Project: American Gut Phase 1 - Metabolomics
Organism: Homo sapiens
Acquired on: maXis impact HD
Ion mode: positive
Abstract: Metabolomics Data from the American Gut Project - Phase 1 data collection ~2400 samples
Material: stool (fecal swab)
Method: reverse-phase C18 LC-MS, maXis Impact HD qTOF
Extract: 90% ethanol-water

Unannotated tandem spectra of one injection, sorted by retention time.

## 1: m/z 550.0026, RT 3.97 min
89.0584:77 90.0635:7 102.0675:9 103.0686:8 124.0787:32 132.9253:7 133.0825:100 146.0931:12 155.0964:36 162.0748:7 166.0899:8 175.1000:13 177.1128:73 188.1026:9 190.1141:8 199.1235:21 221.1366:22 243.1506:19 265.1651:14 428.2828:9 547.3132:11 548.1310:8

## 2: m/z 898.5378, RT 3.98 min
87.0421:28 89.0575:78 113.0595:16 131.0665:23 133.0845:100 177.1098:78 179.1183:18 328.2036:20 349.1802:25 353.2339:15 371.2197:27 415.2608:20 441.2680:15 459.2809:30 481.2549:15 503.3214:23 525.2957:21 547.3257:29 569.3080:18 591.3589:20 657.3862:19 894.4380:22

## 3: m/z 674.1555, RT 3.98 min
87.0415:16 89.0568:100 102.0642:14 113.0555:18 131.0716:15 133.0841:92 134.0882:18 175.0947:24 177.1109:34 180.0985:15 221.1409:17 239.1499:22 265.1690:14 283.1766:15 300.1541:17 327.1974:16 371.2231:14 415.2489:13 459.2805:17 525.2880:28 570.3179:16 595.3267:14

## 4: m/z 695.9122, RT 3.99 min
87.0422:23 89.0576:73 131.0681:15 133.0843:100 177.1096:71 179.1286:10 201.1125:9 221.1366:11 228.1307:10 239.1437:9 283.1656:11 331.1691:9 349.1787:9 393.2034:13 415.2544:12 481.2548:11 503.3007:9 525.2933:19 569.3060:15 570.3249:11 692.3824:10 694.3782:9

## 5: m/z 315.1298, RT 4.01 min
97.0734:54 116.0681:71 130.0608:73 131.0824:67 151.0847:58 174.0847:79 176.0483:60 188.0689:77 198.0898:75 200.0897:56 201.0924:52 207.0940:71 212.1074:69 213.1451:52 228.0964:67 242.1093:92 256.1194:56 265.0966:65 284.2276:88 287.1403:100 307.7083:79 313.2174:79

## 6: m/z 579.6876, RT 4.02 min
80.0519:27 87.0410:13 89.0582:88 102.0639:25 133.0834:100 144.0830:15 146.0914:30 155.0992:17 161.1186:15 166.0878:26 177.1110:64 188.0998:15 199.1249:31 210.1156:16 221.1354:17 243.1559:16 246.9236:17 254.1422:18 265.1671:16 364.2129:12 397.2419:21 576.3138:16

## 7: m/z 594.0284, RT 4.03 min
89.0581:75 124.0807:12 131.0693:20 133.0841:100 144.0755:13 147.1105:11 168.1067:26 177.1097:74 188.1038:11 190.1208:10 219.1219:15 221.1409:41 243.1507:12 265.1643:12 344.1736:13 415.2508:12 431.2485:10 481.2582:11 493.1961:13 511.2052:11 590.7197:12 591.9841:17

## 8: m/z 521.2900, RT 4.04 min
87.0434:5 116.0696:6 166.0906:5 221.1371:8 236.1164:6 237.0784:6 256.1174:5 259.0978:6 276.1542:5 296.1965:7 305.1229:7 344.2211:6 369.1639:5 374.1518:5 445.3193:5 468.0930:8 484.9252:5 503.3073:7 518.2472:6 518.2828:11 519.2946:8 521.2944:100

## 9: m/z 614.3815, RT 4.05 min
87.0432:18 89.0579:30 124.0785:16 133.0849:100 134.0917:23 146.0922:19 177.1073:31 180.0987:16 188.1049:26 199.1231:26 221.1449:17 276.1536:16 287.1706:28 303.1677:16 315.1462:27 383.2916:12 393.2042:15 425.2198:12 569.3058:16 609.0767:11 611.3481:14 612.3319:16

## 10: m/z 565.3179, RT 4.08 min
86.0939:6 89.0581:18 129.0838:6 130.0276:6 133.0812:8 199.1280:7 213.1204:6 245.9263:6 297.1232:6 381.0793:6 413.0891:6 445.1454:6 482.0727:6 499.1941:8 509.2118:7 545.6208:7 547.6830:7 562.2330:7 562.3394:7 563.0359:6 563.3510:8 565.3184:100

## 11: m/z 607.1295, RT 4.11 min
86.0951:14 89.0584:17 100.1103:59 121.0871:15 124.0776:16 129.0908:69 133.0857:23 164.0695:23 180.0999:59 229.1339:16 303.1320:17 303.1702:62 369.2770:15 411.1934:29 446.2101:15 509.1630:25 527.1649:15 587.3784:27 604.3828:16 605.2712:21 605.3854:25 607.1262:100

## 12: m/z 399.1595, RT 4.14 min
93.0696:3 115.0480:7 128.0529:15 134.0556:3 143.0799:100 144.0846:9 157.0726:4 174.0566:4 177.0201:3 191.0852:3 220.0810:6 236.0740:3 261.1070:5 277.2198:4 304.1088:7 324.1329:6 328.1267:4 333.1389:4 378.0185:4 392.1399:4 397.2123:5 399.1602:5
